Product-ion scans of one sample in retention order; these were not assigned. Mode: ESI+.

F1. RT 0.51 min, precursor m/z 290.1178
{113.018, 5}
{125.002, 5}
{125.015, 6}
{129.009, 5}
{140.065, 7}
{141.010, 37}
{142.127, 6}
{142.979, 8}
{143.031, 5}
{144.058, 5}
{151.100, 10}
{157.012, 6}
{158.062, 5}
{159.027, 6}
{166.989, 5}
{167.019, 5}
{168.114, 15}
{186.114, 8}
{190.956, 4}
{199.131, 5}
{199.933, 7}
{200.084, 100}
{201.088, 5}
{202.085, 9}
{221.033, 5}
{234.946, 5}
{244.072, 23}
{246.075, 9}
{248.133, 7}
{265.011, 9}
{268.013, 4}
{276.153, 9}
{277.963, 5}
{288.086, 5}
{290.116, 88}

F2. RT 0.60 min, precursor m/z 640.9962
{289.942, 51}
{300.987, 49}
{371.950, 61}
{372.046, 53}
{398.995, 55}
{404.975, 45}
{405.049, 41}
{424.937, 31}
{443.179, 43}
{474.735, 33}
{494.171, 31}
{495.060, 31}
{500.161, 35}
{506.707, 43}
{506.875, 61}
{507.038, 39}
{510.436, 100}
{521.001, 63}
{532.843, 55}
{559.992, 65}
{572.120, 49}
{583.007, 37}
{602.036, 43}
{622.013, 31}
{636.963, 43}
{638.241, 45}

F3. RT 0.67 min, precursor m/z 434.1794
{121.099, 43}
{129.141, 28}
{133.097, 47}
{146.167, 31}
{159.058, 42}
{169.091, 26}
{201.070, 56}
{203.063, 35}
{209.024, 24}
{211.156, 32}
{217.062, 40}
{228.938, 25}
{230.070, 26}
{235.061, 24}
{238.152, 39}
{239.062, 35}
{246.964, 33}
{257.138, 44}
{272.153, 100}
{276.084, 33}
{308.206, 22}
{312.214, 24}
{313.988, 32}
{351.184, 38}
{353.094, 26}
{377.147, 31}
{382.187, 38}
{383.166, 40}
{388.016, 29}
{392.178, 72}
{393.183, 47}
{405.252, 28}
{410.981, 29}
{416.172, 31}
{418.182, 29}
{426.152, 29}

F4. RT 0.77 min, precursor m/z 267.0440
{107.060, 7}
{137.107, 8}
{143.030, 9}
{147.023, 9}
{155.975, 5}
{160.087, 8}
{163.151, 5}
{183.026, 6}
{189.072, 7}
{209.025, 7}
{210.038, 11}
{216.967, 7}
{239.895, 9}
{249.024, 10}
{267.044, 100}

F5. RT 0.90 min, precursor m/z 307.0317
{130.045, 8}
{133.015, 11}
{143.048, 6}
{151.023, 12}
{157.951, 5}
{165.991, 9}
{177.045, 15}
{191.061, 12}
{209.070, 20}
{219.054, 7}
{221.031, 13}
{228.201, 6}
{240.052, 5}
{254.994, 5}
{260.104, 10}
{261.028, 11}
{262.032, 5}
{272.944, 10}
{279.039, 100}
{281.041, 5}
{284.028, 6}
{284.966, 6}
{297.048, 7}
{305.157, 27}

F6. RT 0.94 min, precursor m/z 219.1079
{90.053, 38}
{116.035, 24}
{121.027, 27}
{125.985, 23}
{134.952, 16}
{150.014, 22}
{169.041, 28}
{184.099, 24}
{193.833, 18}
{194.936, 28}
{196.964, 48}
{207.137, 32}
{212.958, 30}
{217.102, 100}
{219.104, 25}

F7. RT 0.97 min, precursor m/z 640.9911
{204.083, 21}
{207.956, 25}
{213.073, 23}
{248.936, 23}
{279.038, 39}
{282.863, 41}
{314.965, 32}
{360.954, 23}
{366.060, 35}
{374.863, 32}
{396.915, 43}
{405.944, 27}
{412.841, 21}
{416.070, 25}
{446.996, 39}
{460.321, 27}
{465.003, 23}
{491.124, 31}
{505.848, 27}
{538.013, 25}
{542.890, 35}
{555.402, 41}
{561.988, 31}
{564.368, 35}
{602.018, 100}
{608.091, 36}
{612.012, 28}
{632.151, 29}

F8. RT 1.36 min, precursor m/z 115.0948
{79.052, 35}
{90.946, 100}
{92.941, 60}
{115.096, 28}

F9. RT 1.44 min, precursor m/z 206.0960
{84.084, 7}
{114.969, 5}
{115.056, 9}
{118.066, 15}
{130.061, 9}
{144.076, 5}
{145.064, 5}
{146.059, 56}
{159.093, 17}
{171.060, 6}
{179.119, 5}
{188.070, 100}
{189.074, 20}

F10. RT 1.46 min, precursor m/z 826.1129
{132.076, 9}
{188.068, 6}
{205.102, 8}
{206.104, 6}
{229.918, 7}
{245.943, 8}
{268.980, 10}
{317.082, 10}
{350.931, 9}
{470.033, 14}
{476.889, 8}
{478.783, 8}
{539.005, 9}
{558.002, 6}
{578.826, 7}
{614.618, 8}
{616.993, 10}
{619.046, 6}
{621.111, 7}
{622.027, 100}
{623.046, 8}
{644.014, 7}
{659.994, 6}
{688.019, 9}
{723.077, 7}
{790.238, 6}

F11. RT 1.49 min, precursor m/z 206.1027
{110.149, 4}
{118.064, 14}
{119.069, 4}
{143.072, 5}
{144.081, 13}
{146.060, 44}
{147.064, 4}
{148.972, 4}
{159.091, 3}
{170.055, 4}
{188.070, 100}
{189.072, 19}

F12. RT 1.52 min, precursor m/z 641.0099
{199.115, 94}
{261.012, 84}
{265.940, 66}
{317.994, 81}
{365.872, 84}
{397.036, 50}
{398.957, 53}
{439.811, 50}
{477.131, 66}
{478.856, 62}
{482.757, 88}
{498.899, 97}
{582.019, 78}
{601.989, 59}
{602.023, 100}
{603.029, 78}

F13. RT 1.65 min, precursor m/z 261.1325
{86.092, 11}
{132.107, 5}
{168.974, 11}
{173.015, 5}
{198.113, 8}
{221.043, 7}
{244.126, 7}
{246.881, 7}
{261.132, 100}

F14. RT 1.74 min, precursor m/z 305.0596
{88.990, 6}
{119.015, 7}
{126.092, 6}
{148.956, 5}
{159.047, 5}
{161.027, 9}
{177.043, 49}
{186.067, 5}
{195.056, 17}
{207.058, 8}
{217.076, 7}
{228.043, 5}
{235.085, 9}
{244.027, 6}
{246.196, 6}
{259.119, 6}
{263.898, 9}
{271.239, 4}
{279.073, 10}
{281.909, 4}
{284.965, 10}
{305.059, 100}

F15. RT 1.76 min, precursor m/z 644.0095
{175.966, 8}
{206.034, 9}
{210.923, 10}
{261.972, 6}
{265.945, 9}
{274.945, 8}
{295.019, 9}
{327.032, 8}
{358.836, 10}
{372.944, 7}
{440.073, 8}
{458.974, 6}
{474.904, 6}
{559.004, 6}
{602.033, 6}
{603.041, 7}
{610.937, 6}
{614.552, 7}
{625.029, 6}
{641.209, 8}
{641.590, 9}
{642.314, 6}
{644.011, 100}

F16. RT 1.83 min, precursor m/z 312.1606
{101.058, 24}
{154.054, 18}
{209.038, 22}
{213.128, 24}
{229.037, 19}
{236.958, 22}
{249.151, 22}
{252.833, 17}
{253.067, 100}
{271.160, 15}
{272.985, 22}
{274.098, 21}
{288.085, 22}
{291.068, 38}
{294.235, 14}
{298.941, 14}
{302.107, 16}
{310.077, 24}

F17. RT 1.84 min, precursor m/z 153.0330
{89.005, 48}
{116.028, 56}
{120.026, 63}
{125.003, 27}
{133.035, 97}
{142.037, 100}
{148.026, 44}
{151.028, 44}

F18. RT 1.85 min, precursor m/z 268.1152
{87.043, 12}
{103.039, 100}
{103.074, 29}
{104.039, 6}
{119.068, 23}
{147.065, 23}
{148.067, 5}
{163.094, 9}
{191.091, 9}
{207.122, 3}
{221.102, 61}
{222.107, 5}
{253.126, 8}

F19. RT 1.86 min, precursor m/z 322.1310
{110.068, 6}
{116.962, 8}
{132.053, 13}
{137.085, 7}
{160.056, 5}
{164.859, 5}
{164.948, 8}
{169.076, 6}
{178.999, 12}
{191.051, 14}
{192.040, 10}
{192.063, 25}
{193.023, 7}
{193.073, 76}
{194.071, 8}
{205.005, 6}
{213.015, 7}
{223.024, 8}
{224.107, 5}
{233.002, 6}
{236.042, 9}
{238.986, 7}
{243.954, 6}
{263.022, 7}
{263.065, 9}
{266.946, 11}
{277.094, 13}
{282.897, 6}
{285.016, 10}
{287.869, 5}
{288.127, 7}
{297.019, 6}
{299.050, 5}
{304.043, 6}
{322.133, 100}

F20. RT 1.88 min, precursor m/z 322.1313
{107.052, 4}
{130.067, 6}
{137.065, 2}
{148.048, 4}
{150.961, 3}
{162.033, 3}
{165.080, 7}
{190.960, 4}
{191.057, 4}
{192.065, 10}
{193.073, 32}
{194.072, 4}
{196.029, 4}
{205.020, 6}
{213.117, 4}
{233.064, 5}
{235.103, 4}
{251.078, 6}
{264.895, 3}
{266.829, 5}
{276.915, 4}
{284.145, 6}
{300.931, 4}
{304.023, 4}
{305.928, 3}
{322.132, 100}

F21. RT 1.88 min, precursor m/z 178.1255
{84.954, 7}
{119.050, 40}
{150.015, 6}
{173.000, 6}
{178.122, 100}

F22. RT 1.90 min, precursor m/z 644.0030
{126.054, 19}
{187.116, 47}
{195.039, 26}
{226.981, 31}
{286.926, 21}
{320.062, 35}
{320.876, 21}
{331.345, 31}
{336.002, 28}
{337.016, 23}
{391.014, 16}
{401.383, 19}
{445.135, 16}
{447.967, 18}
{457.074, 17}
{462.950, 20}
{466.984, 26}
{475.989, 22}
{477.988, 17}
{510.106, 27}
{541.888, 40}
{559.948, 27}
{565.066, 17}
{566.703, 25}
{577.668, 17}
{596.051, 22}
{599.939, 17}
{602.022, 100}
{603.015, 61}
{627.007, 17}

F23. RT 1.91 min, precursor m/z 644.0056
{228.919, 5}
{246.910, 4}
{264.093, 4}
{279.115, 2}
{289.055, 4}
{290.941, 3}
{298.324, 4}
{371.438, 5}
{371.959, 5}
{372.983, 4}
{412.088, 2}
{413.829, 3}
{428.141, 3}
{435.996, 3}
{464.875, 3}
{481.871, 3}
{506.024, 4}
{522.003, 4}
{563.301, 4}
{602.024, 8}
{604.020, 4}
{618.982, 2}
{623.880, 3}
{641.005, 11}
{641.491, 5}
{642.190, 3}
{644.005, 100}

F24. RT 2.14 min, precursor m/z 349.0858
{93.068, 1}
{97.105, 2}
{110.075, 3}
{111.079, 3}
{133.017, 3}
{145.017, 3}
{159.034, 5}
{161.069, 2}
{163.028, 3}
{169.040, 1}
{177.044, 5}
{195.060, 2}
{196.004, 2}
{202.071, 2}
{204.061, 2}
{205.035, 2}
{207.054, 4}
{219.056, 2}
{221.069, 11}
{234.041, 1}
{235.133, 1}
{239.079, 5}
{247.077, 2}
{251.081, 4}
{252.080, 1}
{253.068, 2}
{265.053, 4}
{265.095, 5}
{272.931, 1}
{273.005, 2}
{291.075, 9}
{298.090, 2}
{314.099, 2}
{316.103, 2}
{338.883, 2}
{349.086, 100}

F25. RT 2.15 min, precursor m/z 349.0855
{114.061, 2}
{115.008, 5}
{119.003, 2}
{124.993, 2}
{133.020, 2}
{151.024, 3}
{159.034, 4}
{163.028, 2}
{177.044, 6}
{180.023, 1}
{181.042, 1}
{195.053, 2}
{201.042, 1}
{203.058, 5}
{207.055, 4}
{221.068, 12}
{225.066, 1}
{233.070, 3}
{239.080, 3}
{247.048, 3}
{247.091, 2}
{251.080, 3}
{252.081, 1}
{252.972, 2}
{254.086, 2}
{263.082, 1}
{264.059, 1}
{265.094, 3}
{272.991, 2}
{279.098, 2}
{291.077, 7}
{305.090, 1}
{306.090, 2}
{309.094, 2}
{331.081, 1}
{349.084, 100}

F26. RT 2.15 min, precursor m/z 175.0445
{92.025, 1}
{100.008, 1}
{103.038, 1}
{104.030, 1}
{107.019, 4}
{110.854, 1}
{113.036, 1}
{115.012, 1}
{117.039, 4}
{120.026, 1}
{126.044, 4}
{128.869, 1}
{129.027, 1}
{133.033, 9}
{135.050, 5}
{135.142, 2}
{141.046, 1}
{142.040, 2}
{146.042, 30}
{146.176, 1}
{151.027, 1}
{155.047, 22}
{156.049, 2}
{159.907, 2}
{170.053, 1}
{175.045, 100}

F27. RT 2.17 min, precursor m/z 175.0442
{86.974, 1}
{87.043, 1}
{95.027, 1}
{98.012, 1}
{104.032, 1}
{107.018, 1}
{113.035, 1}
{114.970, 1}
{117.039, 1}
{119.035, 1}
{120.026, 1}
{126.044, 4}
{127.053, 1}
{129.029, 1}
{133.033, 5}
{135.047, 2}
{136.018, 1}
{141.048, 1}
{142.044, 1}
{146.015, 1}
{146.042, 16}
{151.027, 1}
{155.048, 22}
{159.038, 1}
{163.026, 1}
{168.998, 2}
{175.044, 100}

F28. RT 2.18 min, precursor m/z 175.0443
{79.999, 1}
{103.038, 1}
{107.020, 1}
{116.023, 1}
{117.038, 1}
{120.023, 1}
{126.043, 6}
{127.045, 1}
{132.047, 1}
{133.032, 7}
{135.049, 1}
{142.039, 3}
{146.041, 13}
{147.043, 1}
{151.027, 1}
{152.022, 1}
{155.046, 26}
{157.105, 1}
{161.045, 1}
{163.025, 1}
{171.039, 1}
{175.045, 100}

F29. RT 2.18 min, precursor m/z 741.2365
{181.011, 3}
{197.024, 3}
{199.015, 3}
{201.030, 5}
{228.005, 4}
{241.014, 3}
{244.049, 3}
{252.009, 3}
{256.041, 3}
{265.044, 4}
{270.080, 3}
{312.040, 3}
{323.045, 6}
{341.059, 5}
{366.057, 3}
{368.104, 3}
{370.091, 9}
{372.068, 4}
{396.091, 3}
{397.076, 3}
{398.084, 7}
{455.109, 3}
{493.121, 4}
{512.123, 3}
{541.153, 4}
{569.154, 13}
{570.149, 3}
{580.148, 4}
{586.177, 3}
{637.207, 4}
{713.246, 10}
{714.244, 5}
{723.218, 4}
{724.223, 3}
{739.247, 6}
{741.238, 100}

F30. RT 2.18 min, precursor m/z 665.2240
{297.093, 23}
{333.114, 38}
{355.098, 100}
{356.099, 9}

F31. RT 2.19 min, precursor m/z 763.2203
{94.927, 3}
{184.024, 2}
{190.958, 2}
{240.041, 2}
{261.014, 3}
{267.977, 2}
{279.970, 2}
{285.168, 3}
{288.022, 3}
{304.027, 4}
{308.029, 2}
{322.088, 2}
{350.043, 2}
{358.887, 2}
{367.043, 2}
{374.066, 3}
{401.060, 2}
{402.046, 3}
{418.065, 2}
{464.976, 3}
{472.118, 3}
{499.111, 3}
{529.101, 2}
{569.224, 2}
{600.203, 4}
{647.140, 4}
{647.177, 3}
{708.027, 2}
{713.263, 2}
{739.955, 3}
{759.721, 4}
{760.203, 16}
{760.672, 3}
{760.719, 4}
{761.214, 8}
{763.222, 100}

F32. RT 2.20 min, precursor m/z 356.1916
{133.088, 22}
{168.078, 17}
{173.084, 26}
{174.087, 17}
{177.116, 22}
{202.045, 20}
{207.049, 19}
{209.042, 13}
{225.055, 15}
{225.092, 27}
{235.052, 17}
{239.068, 17}
{242.000, 15}
{264.130, 17}
{266.130, 23}
{278.109, 20}
{289.024, 16}
{297.097, 100}
{311.116, 18}
{311.135, 22}
{337.100, 15}
{345.921, 15}
{348.100, 23}
{354.160, 21}
{356.189, 62}

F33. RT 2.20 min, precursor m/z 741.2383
{85.036, 2}
{149.014, 2}
{183.023, 5}
{225.033, 2}
{254.022, 2}
{255.020, 2}
{266.059, 2}
{267.035, 2}
{269.003, 4}
{289.081, 2}
{293.034, 3}
{295.053, 2}
{306.056, 2}
{333.097, 2}
{351.038, 2}
{352.079, 2}
{364.044, 2}
{379.063, 2}
{380.073, 2}
{398.084, 5}
{427.117, 2}
{455.106, 3}
{456.108, 2}
{481.115, 3}
{513.151, 2}
{541.158, 7}
{542.153, 3}
{543.182, 3}
{550.144, 2}
{568.175, 2}
{569.157, 11}
{620.182, 2}
{627.205, 2}
{713.240, 14}
{739.234, 8}
{741.235, 100}

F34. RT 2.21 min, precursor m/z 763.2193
{151.088, 2}
{195.077, 2}
{208.114, 2}
{213.028, 3}
{217.001, 2}
{237.057, 2}
{276.001, 2}
{289.031, 2}
{319.107, 2}
{356.015, 3}
{363.179, 2}
{389.101, 4}
{400.026, 2}
{436.029, 3}
{445.172, 2}
{487.102, 2}
{511.134, 3}
{517.126, 2}
{530.112, 4}
{544.959, 2}
{545.069, 2}
{546.160, 3}
{556.123, 3}
{577.105, 2}
{583.142, 2}
{603.045, 2}
{623.153, 3}
{625.761, 3}
{674.200, 2}
{699.355, 3}
{721.229, 2}
{742.231, 3}
{754.455, 3}
{760.709, 2}
{761.221, 11}
{763.219, 100}

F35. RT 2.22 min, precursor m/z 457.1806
{124.069, 8}
{146.981, 5}
{149.083, 6}
{151.117, 6}
{155.052, 4}
{158.121, 5}
{158.913, 4}
{214.933, 4}
{225.072, 7}
{243.119, 8}
{263.102, 4}
{269.137, 4}
{294.140, 6}
{297.088, 5}
{328.033, 5}
{331.164, 5}
{332.151, 4}
{349.181, 4}
{367.103, 5}
{395.142, 7}
{411.136, 18}
{412.142, 7}
{419.210, 5}
{436.911, 6}
{439.169, 40}
{439.240, 5}
{440.181, 6}
{457.181, 100}

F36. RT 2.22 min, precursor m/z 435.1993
{80.974, 6}
{89.059, 7}
{95.086, 10}
{109.004, 14}
{116.074, 8}
{127.015, 14}
{129.967, 8}
{141.069, 6}
{153.032, 17}
{171.049, 8}
{173.103, 9}
{177.165, 10}
{177.999, 8}
{207.106, 7}
{216.129, 6}
{255.045, 6}
{274.938, 6}
{275.086, 8}
{278.106, 6}
{281.091, 6}
{283.270, 5}
{285.111, 9}
{291.073, 6}
{305.104, 6}
{315.657, 9}
{329.125, 13}
{337.203, 7}
{347.136, 8}
{361.823, 6}
{389.174, 6}
{402.184, 9}
{409.838, 8}
{418.189, 7}
{419.206, 8}
{433.205, 11}
{435.200, 100}

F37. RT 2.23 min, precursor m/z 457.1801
{140.075, 12}
{179.001, 5}
{196.956, 7}
{225.110, 8}
{231.061, 6}
{237.095, 10}
{267.059, 5}
{287.138, 9}
{291.009, 7}
{323.080, 6}
{331.174, 20}
{332.184, 10}
{350.149, 6}
{360.188, 8}
{378.854, 7}
{381.064, 5}
{382.810, 12}
{393.092, 7}
{396.137, 6}
{398.105, 8}
{411.150, 10}
{419.049, 5}
{437.157, 6}
{439.142, 7}
{439.172, 39}
{440.134, 6}
{440.174, 5}
{441.170, 6}
{455.170, 5}
{455.204, 6}
{457.179, 100}

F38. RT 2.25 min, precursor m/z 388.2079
{84.080, 5}
{110.072, 4}
{126.094, 18}
{131.976, 4}
{132.029, 3}
{144.023, 4}
{144.099, 4}
{156.075, 3}
{158.052, 4}
{161.129, 8}
{162.127, 3}
{200.093, 20}
{201.097, 3}
{208.008, 4}
{211.141, 5}
{214.109, 3}
{219.032, 4}
{249.914, 3}
{250.103, 3}
{256.160, 4}
{280.133, 3}
{283.126, 3}
{285.120, 4}
{285.153, 4}
{287.173, 3}
{293.115, 4}
{326.091, 4}
{331.204, 3}
{336.914, 3}
{343.155, 3}
{352.930, 3}
{368.070, 6}
{370.180, 3}
{371.185, 37}
{372.196, 4}
{388.206, 100}

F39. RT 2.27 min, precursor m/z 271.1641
{91.053, 7}
{103.052, 6}
{124.074, 5}
{132.045, 9}
{132.070, 11}
{156.012, 14}
{158.093, 6}
{165.112, 6}
{171.115, 6}
{174.985, 5}
{202.917, 5}
{212.831, 8}
{214.083, 6}
{218.079, 9}
{231.004, 4}
{254.109, 6}
{262.911, 6}
{264.876, 7}
{271.165, 100}

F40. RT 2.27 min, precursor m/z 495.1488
{175.149, 7}
{195.064, 6}
{208.141, 8}
{222.026, 8}
{243.123, 7}
{278.125, 16}
{279.147, 7}
{298.172, 8}
{311.048, 10}
{313.205, 6}
{320.082, 14}
{325.085, 8}
{352.104, 9}
{375.158, 7}
{375.200, 15}
{387.942, 5}
{392.184, 6}
{392.445, 13}
{419.181, 5}
{460.138, 7}
{465.927, 6}
{476.196, 6}
{478.172, 7}
{493.111, 6}
{493.145, 11}
{495.145, 100}

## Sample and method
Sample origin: Homo sapiens
Instrument: maXis
Study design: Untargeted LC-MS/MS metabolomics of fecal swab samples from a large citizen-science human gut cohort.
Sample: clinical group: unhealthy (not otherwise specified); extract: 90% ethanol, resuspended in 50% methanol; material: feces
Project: AmericanGut3K dataset
Accession: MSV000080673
